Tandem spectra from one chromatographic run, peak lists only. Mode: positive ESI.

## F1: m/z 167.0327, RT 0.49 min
peak 84.9597 I=12 | peak 91.0538 I=11 | peak 103.0547 I=92 | peak 104.0555 I=8 | peak 107.0491 I=6
peak 119.0740 I=5 | peak 120.0811 I=100 | peak 121.0838 I=7

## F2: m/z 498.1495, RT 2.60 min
peak 153.0543 I=19 | peak 154.0637 I=7 | peak 158.9976 I=6 | peak 170.0566 I=8 | peak 185.0808 I=100
peak 186.0827 I=8 | peak 201.0076 I=11 | peak 206.0539 I=6 | peak 209.0805 I=9 | peak 259.0670 I=12
peak 268.0706 I=5 | peak 295.0470 I=6 | peak 317.0868 I=25 | peak 369.1192 I=8 | peak 385.0793 I=8
peak 427.0897 I=6 | peak 471.1122 I=7 | peak 486.1371 I=8

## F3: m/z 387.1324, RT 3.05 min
peak 139.0092 I=5 | peak 153.0238 I=4 | peak 195.0334 I=53 | peak 196.0360 I=6 | peak 213.0439 I=100
peak 214.0470 I=10 | peak 231.0546 I=69 | peak 232.0567 I=4 | peak 249.0640 I=17

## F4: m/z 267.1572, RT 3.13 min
peak 115.0543 I=15 | peak 128.0626 I=13 | peak 129.0696 I=28 | peak 131.0848 I=18 | peak 142.0774 I=13
peak 144.0576 I=13 | peak 145.0635 I=12 | peak 157.0654 I=20 | peak 159.0797 I=59 | peak 161.0947 I=11
peak 170.0747 I=25 | peak 187.0761 I=32 | peak 189.0931 I=11 | peak 203.0713 I=17 | peak 204.0787 I=29
peak 231.1048 I=12 | peak 249.1135 I=50 | peak 267.1558 I=100

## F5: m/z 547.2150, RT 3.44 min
peak 227.0604 I=5 | peak 245.0705 I=7 | peak 267.1567 I=28 | peak 285.1306 I=100 | peak 286.1375 I=12
peak 301.0956 I=33 | peak 302.0992 I=6 | peak 305.1299 I=5 | peak 319.1065 I=19 | peak 337.1055 I=9
peak 545.2617 I=11 | peak 547.2192 I=9

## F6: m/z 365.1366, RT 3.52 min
peak 137.0949 I=11 | peak 178.0905 I=16 | peak 197.0830 I=12 | peak 218.1357 I=14 | peak 236.1397 I=24
peak 349.1992 I=18 | peak 362.1929 I=16 | peak 362.6936 I=24 | peak 363.1508 I=14 | peak 363.1830 I=16
peak 363.2207 I=12 | peak 365.1368 I=100

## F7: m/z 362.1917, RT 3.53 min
peak 131.0444 I=13 | peak 178.0874 I=13 | peak 189.0450 I=15 | peak 245.0688 I=23 | peak 362.1935 I=100

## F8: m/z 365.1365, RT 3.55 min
peak 192.0446 I=78 | peak 211.0941 I=81 | peak 227.0568 I=56 | peak 251.0895 I=64 | peak 251.1348 I=65
peak 275.1711 I=54 | peak 323.1925 I=91 | peak 347.1844 I=77 | peak 349.1669 I=100 | peak 363.1391 I=99
peak 363.1739 I=92

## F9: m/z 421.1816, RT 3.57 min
peak 167.0706 I=7 | peak 173.0594 I=18 | peak 205.0850 I=16 | peak 215.0681 I=7 | peak 217.0852 I=10
peak 231.0528 I=7 | peak 231.0820 I=7 | peak 233.0768 I=100 | peak 234.0813 I=14 | peak 245.0705 I=6
peak 249.0676 I=7 | peak 251.0909 I=5 | peak 315.0906 I=5 | peak 337.1602 I=6 | peak 339.1752 I=7
peak 355.1702 I=7 | peak 383.1650 I=41 | peak 384.1683 I=5

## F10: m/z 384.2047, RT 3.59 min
peak 89.0606 I=5 | peak 151.0381 I=6 | peak 233.1168 I=4 | peak 365.1910 I=5 | peak 382.1936 I=10
peak 384.2049 I=100

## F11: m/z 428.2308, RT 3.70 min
peak 105.0323 I=4 | peak 133.0881 I=3 | peak 152.1072 I=5 | peak 225.1141 I=3 | peak 232.0705 I=21
peak 311.1259 I=4 | peak 335.2375 I=4 | peak 385.1850 I=3 | peak 425.2423 I=4 | peak 426.2303 I=4
peak 428.2320 I=100

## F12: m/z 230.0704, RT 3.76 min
peak 77.0388 I=9 | peak 100.9918 I=11 | peak 105.0336 I=76 | peak 106.0371 I=7 | peak 117.0000 I=11
peak 145.0166 I=8 | peak 147.9845 I=15 | peak 149.0601 I=18 | peak 160.9911 I=100 | peak 165.9949 I=13
peak 179.0018 I=72 | peak 179.9755 I=4 | peak 197.0129 I=27 | peak 215.0239 I=10

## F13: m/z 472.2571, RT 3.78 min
peak 166.0903 I=1 | peak 211.0608 I=2 | peak 233.0773 I=4 | peak 251.0789 I=1 | peak 261.1043 I=1
peak 263.1246 I=9 | peak 264.1304 I=2 | peak 310.2417 I=2 | peak 469.2450 I=7 | peak 469.2986 I=1
peak 469.7522 I=3 | peak 470.2585 I=2 | peak 472.2560 I=100

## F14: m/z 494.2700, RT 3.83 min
peak 125.0599 I=2 | peak 137.0576 I=2 | peak 163.0765 I=5 | peak 211.1454 I=2 | peak 227.0571 I=3
peak 251.1273 I=2 | peak 251.1646 I=2 | peak 263.0779 I=2 | peak 277.0982 I=2 | peak 410.2545 I=2
peak 491.2645 I=4 | peak 491.3051 I=2 | peak 492.1930 I=2 | peak 492.2668 I=3 | peak 494.2696 I=100

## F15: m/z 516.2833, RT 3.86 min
peak 103.0440 I=1 | peak 119.0853 I=1 | peak 127.0387 I=1 | peak 133.1049 I=2 | peak 135.1176 I=1
peak 192.1451 I=1 | peak 193.1587 I=3 | peak 211.1672 I=1 | peak 233.0713 I=2 | peak 257.1140 I=1
peak 277.1046 I=1 | peak 306.1411 I=1 | peak 513.2744 I=4 | peak 513.7736 I=1 | peak 514.2895 I=2
peak 516.2839 I=100

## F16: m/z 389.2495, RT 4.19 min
peak 183.1004 I=4 | peak 258.1451 I=3 | peak 375.2079 I=4 | peak 387.2324 I=9 | peak 389.2502 I=100

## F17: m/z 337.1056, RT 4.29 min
peak 335.1833 I=100 | peak 337.1043 I=12

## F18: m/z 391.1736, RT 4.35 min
peak 83.0864 I=8 | peak 147.0894 I=5 | peak 171.1041 I=5 | peak 217.1382 I=5 | peak 231.1193 I=4
peak 389.1920 I=19 | peak 389.2487 I=11 | peak 391.1729 I=100

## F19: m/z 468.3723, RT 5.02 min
peak 128.1442 I=57 | peak 137.0960 I=23 | peak 154.1235 I=20 | peak 197.1315 I=30 | peak 207.0996 I=27
peak 282.2465 I=27 | peak 432.2718 I=24 | peak 465.2445 I=41 | peak 465.3260 I=23 | peak 466.3553 I=32
peak 468.3727 I=100

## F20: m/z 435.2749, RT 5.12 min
peak 139.0496 I=7 | peak 171.1008 I=3 | peak 199.1453 I=3 | peak 212.1121 I=3 | peak 335.1815 I=4
peak 355.1800 I=3 | peak 417.2633 I=3 | peak 433.2199 I=7 | peak 433.2593 I=19 | peak 433.3014 I=4
peak 435.2729 I=100

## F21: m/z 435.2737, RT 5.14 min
peak 125.0965 I=6 | peak 135.1184 I=4 | peak 139.0505 I=5 | peak 163.0766 I=5 | peak 179.0015 I=5
peak 268.1679 I=5 | peak 317.1774 I=5 | peak 335.1837 I=7 | peak 375.2164 I=4 | peak 417.2722 I=5
peak 432.3141 I=5 | peak 433.2225 I=6 | peak 433.2602 I=16 | peak 435.2726 I=100

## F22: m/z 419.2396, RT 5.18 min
peak 126.0565 I=3 | peak 233.0746 I=4 | peak 233.1468 I=4 | peak 371.2050 I=3 | peak 389.2342 I=4
peak 402.2846 I=3 | peak 417.1484 I=5 | peak 417.1862 I=5 | peak 417.2303 I=7 | peak 417.2698 I=6
peak 419.2429 I=100

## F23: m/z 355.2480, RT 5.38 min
peak 105.0355 I=7 | peak 119.0873 I=5 | peak 121.0995 I=8 | peak 147.1184 I=7 | peak 149.0659 I=7
peak 197.1977 I=7 | peak 240.2358 I=14 | peak 254.2499 I=67 | peak 317.1769 I=11 | peak 335.1932 I=40
peak 336.1966 I=5 | peak 340.2568 I=6 | peak 353.2022 I=15 | peak 353.2278 I=14 | peak 355.2481 I=100

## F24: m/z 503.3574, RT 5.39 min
peak 317.1977 I=3 | peak 335.1941 I=2 | peak 353.2045 I=2 | peak 388.2482 I=2 | peak 389.2256 I=3
peak 489.3747 I=2 | peak 500.3345 I=2 | peak 501.2423 I=3 | peak 501.2899 I=8 | peak 501.3380 I=10
peak 503.3582 I=100

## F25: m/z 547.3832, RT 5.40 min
peak 211.0995 I=2 | peak 215.1449 I=2 | peak 255.1725 I=2 | peak 335.1911 I=3 | peak 337.1075 I=11
peak 337.2384 I=5 | peak 338.1097 I=3 | peak 487.3169 I=2 | peak 527.3264 I=2 | peak 528.3277 I=2
peak 545.3018 I=5 | peak 545.3491 I=24 | peak 547.3821 I=100

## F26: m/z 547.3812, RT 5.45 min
peak 125.0615 I=3 | peak 191.1070 I=2 | peak 233.0769 I=3 | peak 337.1080 I=8 | peak 338.1053 I=4
peak 494.0074 I=2 | peak 545.2737 I=3 | peak 545.3558 I=14 | peak 547.3834 I=100

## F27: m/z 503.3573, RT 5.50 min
peak 125.0970 I=3 | peak 501.2511 I=5 | peak 501.2919 I=7 | peak 501.3424 I=19 | peak 503.3559 I=100

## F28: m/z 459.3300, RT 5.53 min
peak 134.1073 I=5 | peak 137.0948 I=4 | peak 363.1320 I=9 | peak 381.1393 I=4 | peak 399.1579 I=6
peak 403.1908 I=4 | peak 417.1653 I=5 | peak 442.3362 I=4 | peak 456.3657 I=4 | peak 457.2567 I=5
peak 457.3177 I=36 | peak 459.3315 I=100

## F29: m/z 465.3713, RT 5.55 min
peak 133.1056 I=3 | peak 135.0830 I=3 | peak 147.1167 I=3 | peak 259.0012 I=3 | peak 351.1848 I=3
peak 363.1366 I=3 | peak 381.1403 I=5 | peak 382.1360 I=2 | peak 399.1479 I=2 | peak 417.1671 I=3
peak 447.3604 I=14 | peak 462.3330 I=2 | peak 462.3660 I=3 | peak 463.2901 I=5 | peak 463.3575 I=13
peak 465.3700 I=100

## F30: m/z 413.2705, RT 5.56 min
peak 171.1027 I=58 | peak 227.0674 I=100 | peak 295.1989 I=61 | peak 313.1999 I=91 | peak 359.2239 I=54

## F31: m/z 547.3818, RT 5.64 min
peak 145.1000 I=4 | peak 149.0569 I=4 | peak 227.1277 I=3 | peak 233.0796 I=5 | peak 335.2202 I=3
peak 337.1089 I=18 | peak 359.2159 I=4 | peak 487.3029 I=3 | peak 545.3656 I=53 | peak 547.3817 I=100

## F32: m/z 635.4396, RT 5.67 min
peak 191.1099 I=6 | peak 227.1260 I=5 | peak 268.2698 I=4 | peak 393.3174 I=12 | peak 394.3171 I=5
peak 419.2435 I=6 | peak 437.1983 I=10 | peak 455.3235 I=4 | peak 632.3654 I=5 | peak 633.2945 I=6
peak 633.3646 I=17 | peak 633.4243 I=37 | peak 635.4404 I=100

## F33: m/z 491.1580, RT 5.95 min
peak 105.0349 I=65 | peak 106.0378 I=8 | peak 149.0614 I=100 | peak 150.0636 I=14 | peak 160.9925 I=29
peak 179.0039 I=13 | peak 197.0143 I=10 | peak 249.0468 I=17 | peak 267.0575 I=19 | peak 326.1678 I=19
peak 334.1002 I=74 | peak 335.1703 I=17 | peak 337.2077 I=29 | peak 355.2188 I=41 | peak 371.0820 I=25
peak 373.2296 I=28 | peak 475.1107 I=48 | peak 476.1168 I=13

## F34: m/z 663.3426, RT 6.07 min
peak 125.1009 I=10 | peak 233.0820 I=9 | peak 281.2550 I=12 | peak 291.2329 I=9 | peak 309.2404 I=18
peak 337.1083 I=100 | peak 337.2355 I=11 | peak 339.2552 I=27 | peak 340.2549 I=11 | peak 349.1994 I=33
peak 349.2369 I=15 | peak 351.2149 I=13 | peak 353.0989 I=9 | peak 355.2200 I=25 | peak 373.2278 I=13
peak 475.2289 I=13 | peak 661.3937 I=14 | peak 663.3422 I=81

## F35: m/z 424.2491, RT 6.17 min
peak 81.0698 I=4 | peak 83.0506 I=6 | peak 83.0891 I=4 | peak 93.0723 I=5 | peak 97.1023 I=10
peak 98.9868 I=9 | peak 121.1045 I=4 | peak 140.0116 I=7 | peak 213.0445 I=9 | peak 231.0550 I=5
peak 264.2687 I=11 | peak 265.2563 I=100 | peak 266.2585 I=34 | peak 282.2809 I=7 | peak 357.1483 I=6

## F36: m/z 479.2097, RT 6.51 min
peak 159.1179 I=9 | peak 233.0800 I=11 | peak 277.2238 I=6 | peak 308.2294 I=8 | peak 371.1641 I=5
peak 426.2291 I=8 | peak 477.2893 I=15 | peak 479.2094 I=100

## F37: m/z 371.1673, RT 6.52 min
peak 107.0883 I=4 | peak 371.1666 I=100

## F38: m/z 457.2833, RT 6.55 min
peak 136.9265 I=2 | peak 150.0999 I=1 | peak 154.9332 I=1 | peak 175.1512 I=1 | peak 311.7003 I=1
peak 351.1545 I=2 | peak 372.1688 I=2 | peak 373.1789 I=1 | peak 401.1760 I=1 | peak 416.3560 I=1
peak 419.1732 I=2 | peak 437.1953 I=1 | peak 454.1990 I=3 | peak 455.2017 I=2 | peak 455.2985 I=2
peak 455.3517 I=1 | peak 457.2825 I=100

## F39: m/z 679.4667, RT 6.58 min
peak 335.1689 I=7 | peak 335.2236 I=16 | peak 336.2266 I=5 | peak 337.1080 I=21 | peak 338.1115 I=6
peak 343.2270 I=6 | peak 365.1403 I=88 | peak 366.1437 I=24 | peak 381.2657 I=15 | peak 382.2694 I=5
peak 677.4413 I=4 | peak 679.4693 I=100

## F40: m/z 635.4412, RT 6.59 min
peak 319.1988 I=82 | peak 320.2022 I=18 | peak 335.2229 I=58 | peak 336.2267 I=14 | peak 337.1093 I=13
peak 337.2097 I=100 | peak 338.2125 I=24 | peak 339.1635 I=9 | peak 355.2204 I=33 | peak 356.2227 I=6
peak 365.1403 I=15 | peak 366.1433 I=5 | peak 635.4414 I=99

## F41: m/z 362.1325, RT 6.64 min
peak 105.0351 I=100 | peak 106.0389 I=7 | peak 160.9933 I=19 | peak 163.0777 I=74 | peak 164.0813 I=9
peak 179.0042 I=12 | peak 197.0151 I=8 | peak 243.1030 I=11

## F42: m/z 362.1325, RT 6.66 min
peak 105.0353 I=100 | peak 106.0395 I=5 | peak 160.9930 I=11 | peak 163.0781 I=79 | peak 164.0828 I=10
peak 179.0032 I=8 | peak 197.0151 I=4 | peak 243.1023 I=27

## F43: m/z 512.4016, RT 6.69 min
peak 102.0922 I=12 | peak 105.0354 I=51 | peak 123.1184 I=18 | peak 160.9943 I=18 | peak 163.0781 I=100
peak 255.2353 I=35 | peak 283.0293 I=12 | peak 301.1136 I=30 | peak 312.2948 I=93 | peak 313.2950 I=22
peak 339.2935 I=26 | peak 362.1330 I=53 | peak 381.1046 I=26 | peak 399.1184 I=24 | peak 503.1435 I=79
peak 504.1486 I=21 | peak 509.3244 I=10 | peak 512.4091 I=22

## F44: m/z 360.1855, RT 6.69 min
peak 105.0353 I=100 | peak 106.0389 I=7 | peak 160.9941 I=17 | peak 163.0780 I=95 | peak 164.0801 I=9
peak 179.0056 I=13 | peak 197.0157 I=8

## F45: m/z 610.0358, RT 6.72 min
peak 89.0615 I=4 | peak 133.0883 I=4 | peak 144.0787 I=2 | peak 177.1146 I=3 | peak 247.2069 I=2
peak 309.1752 I=4 | peak 315.1981 I=2 | peak 321.2468 I=4 | peak 327.1905 I=5 | peak 337.1088 I=3
peak 365.1409 I=2 | peak 606.4312 I=12 | peak 607.3808 I=4 | peak 607.4399 I=12 | peak 608.0264 I=10
peak 608.3580 I=10 | peak 608.4431 I=3 | peak 610.0303 I=100

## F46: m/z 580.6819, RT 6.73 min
peak 89.0613 I=5 | peak 102.0689 I=2 | peak 121.0670 I=3 | peak 133.0872 I=7 | peak 144.0778 I=2
peak 177.1148 I=4 | peak 247.2088 I=2 | peak 271.1571 I=2 | peak 363.1780 I=2 | peak 407.2093 I=2
peak 451.2358 I=3 | peak 495.2617 I=3 | peak 577.3464 I=2 | peak 578.3687 I=37 | peak 578.6751 I=11
peak 578.8730 I=27 | peak 579.0060 I=8 | peak 580.6788 I=100

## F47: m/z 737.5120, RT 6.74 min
peak 89.0612 I=1 | peak 133.0880 I=3 | peak 144.0782 I=1 | peak 166.0929 I=1 | peak 177.1145 I=1
peak 188.1049 I=1 | peak 247.2085 I=2 | peak 291.2362 I=1 | peak 407.2129 I=1 | peak 451.2375 I=1
peak 495.2646 I=1 | peak 705.4298 I=1 | peak 705.9277 I=1 | peak 734.4344 I=1 | peak 735.4321 I=2
peak 735.4931 I=2 | peak 735.9307 I=1 | peak 737.5117 I=100

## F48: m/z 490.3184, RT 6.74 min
peak 89.0613 I=3 | peak 109.1037 I=2 | peak 121.0659 I=3 | peak 131.0869 I=1 | peak 133.0880 I=2
peak 149.0977 I=1 | peak 159.1169 I=1 | peak 196.0888 I=1 | peak 287.1499 I=1 | peak 319.2279 I=1
peak 365.1508 I=2 | peak 383.1602 I=1 | peak 401.1778 I=1 | peak 474.3347 I=1 | peak 487.3260 I=7
peak 487.8129 I=3 | peak 488.3258 I=5 | peak 490.3168 I=100

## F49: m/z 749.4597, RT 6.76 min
peak 89.0613 I=2 | peak 102.0688 I=1 | peak 121.0661 I=1 | peak 133.0872 I=3 | peak 144.0802 I=1
peak 149.0980 I=1 | peak 166.0918 I=1 | peak 177.1152 I=2 | peak 247.2099 I=2 | peak 291.2369 I=1
peak 321.2446 I=1 | peak 407.2092 I=1 | peak 451.2408 I=1 | peak 495.2626 I=1 | peak 746.4507 I=1
peak 746.9513 I=1 | peak 747.4581 I=1 | peak 749.4569 I=100

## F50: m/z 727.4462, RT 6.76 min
peak 89.0611 I=2 | peak 102.0677 I=1 | peak 121.0669 I=1 | peak 133.0882 I=3 | peak 144.0794 I=1
peak 147.0815 I=1 | peak 165.0939 I=1 | peak 166.0931 I=1 | peak 177.1149 I=2 | peak 221.1428 I=1
peak 247.2099 I=2 | peak 291.2349 I=1 | peak 407.2101 I=1 | peak 495.2659 I=1 | peak 724.4328 I=1
peak 724.9382 I=1 | peak 725.4423 I=1 | peak 727.4434 I=100

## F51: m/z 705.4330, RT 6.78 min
peak 89.0611 I=1 | peak 121.0669 I=1 | peak 133.0882 I=2 | peak 144.0796 I=1 | peak 147.0805 I=1
peak 165.0934 I=1 | peak 166.0932 I=1 | peak 177.1144 I=1 | peak 247.2094 I=1 | peak 291.2347 I=1
peak 365.1403 I=2 | peak 407.2091 I=1 | peak 451.2336 I=1 | peak 702.4220 I=1 | peak 702.9273 I=1
peak 703.4270 I=1 | peak 705.4313 I=100

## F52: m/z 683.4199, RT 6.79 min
peak 89.0620 I=2 | peak 121.0664 I=1 | peak 133.0878 I=2 | peak 144.0789 I=1 | peak 177.1154 I=2
peak 247.2089 I=1 | peak 291.2368 I=1 | peak 341.2727 I=1 | peak 385.1816 I=1 | peak 451.2401 I=1
peak 680.4098 I=2 | peak 680.9117 I=1 | peak 681.4143 I=1 | peak 683.4178 I=100

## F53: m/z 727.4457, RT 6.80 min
peak 89.0623 I=3 | peak 121.0656 I=1 | peak 124.0840 I=1 | peak 133.0882 I=5 | peak 177.1149 I=2
peak 221.1376 I=1 | peak 247.2082 I=2 | peak 291.2366 I=1 | peak 337.2082 I=1 | peak 343.2304 I=1
peak 451.2443 I=1 | peak 724.4410 I=2 | peak 724.5095 I=1 | peak 724.9398 I=1 | peak 725.3548 I=1
peak 725.4216 I=1 | peak 725.4696 I=1 | peak 727.4447 I=100

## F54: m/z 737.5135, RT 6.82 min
peak 737.5131 I=100

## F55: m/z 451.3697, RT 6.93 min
peak 83.0883 I=20 | peak 85.1010 I=37 | peak 89.0619 I=100 | peak 133.0877 I=99 | peak 134.0955 I=27
peak 136.1251 I=21 | peak 177.1145 I=36 | peak 233.0759 I=32 | peak 335.1918 I=25 | peak 353.2014 I=44
peak 385.1851 I=65 | peak 436.3265 I=29 | peak 449.2879 I=24

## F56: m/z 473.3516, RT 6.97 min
peak 427.3249 I=1 | peak 473.3516 I=100

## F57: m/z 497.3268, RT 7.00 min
peak 80.0565 I=1 | peak 89.0609 I=2 | peak 98.9859 I=1 | peak 133.0874 I=4 | peak 155.0130 I=1
peak 177.1139 I=1 | peak 233.0719 I=1 | peak 277.1002 I=1 | peak 379.1648 I=1 | peak 415.1896 I=1
peak 433.1960 I=1 | peak 494.3185 I=4 | peak 494.8204 I=3 | peak 495.3161 I=1 | peak 497.3261 I=100

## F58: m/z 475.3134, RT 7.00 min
peak 473.3517 I=100 | peak 475.3117 I=39

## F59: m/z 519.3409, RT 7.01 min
peak 517.3787 I=92 | peak 519.3395 I=100

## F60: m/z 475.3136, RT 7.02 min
peak 472.3044 I=5 | peak 473.3516 I=100 | peak 475.3122 I=85

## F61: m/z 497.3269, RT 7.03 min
peak 89.0615 I=2 | peak 133.0872 I=2 | peak 155.0113 I=1 | peak 177.1150 I=1 | peak 233.0730 I=1
peak 319.1431 I=1 | peak 494.3200 I=4 | peak 494.8182 I=2 | peak 495.3250 I=1 | peak 497.3254 I=100

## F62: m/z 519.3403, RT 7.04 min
peak 133.0878 I=2 | peak 516.3326 I=2 | peak 516.8314 I=2 | peak 517.3781 I=32 | peak 519.3387 I=100

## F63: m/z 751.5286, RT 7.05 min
peak 751.5284 I=100

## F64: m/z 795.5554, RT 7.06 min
peak 795.5547 I=100

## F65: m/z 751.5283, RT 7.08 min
peak 751.5280 I=100

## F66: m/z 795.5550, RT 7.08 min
peak 795.5551 I=100

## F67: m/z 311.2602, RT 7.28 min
peak 105.0374 I=5 | peak 109.1045 I=4 | peak 161.1000 I=5 | peak 177.1317 I=12 | peak 189.0458 I=7
peak 311.2593 I=100

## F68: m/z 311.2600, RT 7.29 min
peak 135.1210 I=5 | peak 177.1294 I=17 | peak 189.0445 I=6 | peak 265.2560 I=5 | peak 311.2588 I=100

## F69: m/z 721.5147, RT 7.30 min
peak 663.4713 I=1 | peak 719.4473 I=1 | peak 719.5021 I=1 | peak 721.5158 I=100

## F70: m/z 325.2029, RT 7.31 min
peak 81.0709 I=1 | peak 89.0609 I=1 | peak 109.1024 I=1 | peak 269.1390 I=11 | peak 325.2020 I=100

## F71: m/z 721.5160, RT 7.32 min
peak 719.4771 I=1 | peak 721.5164 I=100

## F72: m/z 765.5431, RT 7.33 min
peak 445.2395 I=1 | peak 763.5153 I=1 | peak 765.5428 I=100

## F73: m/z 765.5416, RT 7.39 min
peak 763.5167 I=1 | peak 765.5422 I=100

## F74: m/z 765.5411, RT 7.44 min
peak 317.2125 I=1 | peak 763.4584 I=1 | peak 763.5209 I=1 | peak 765.5419 I=100

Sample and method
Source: Homo sapiens
Acquired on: maXis
Study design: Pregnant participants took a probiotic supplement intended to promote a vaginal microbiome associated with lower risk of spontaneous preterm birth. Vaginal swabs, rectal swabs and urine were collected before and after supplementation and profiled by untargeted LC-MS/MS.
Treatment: before probiotic supplement
Clinical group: pregnant
Method: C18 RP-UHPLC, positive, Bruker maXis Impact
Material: rectal swab
Title: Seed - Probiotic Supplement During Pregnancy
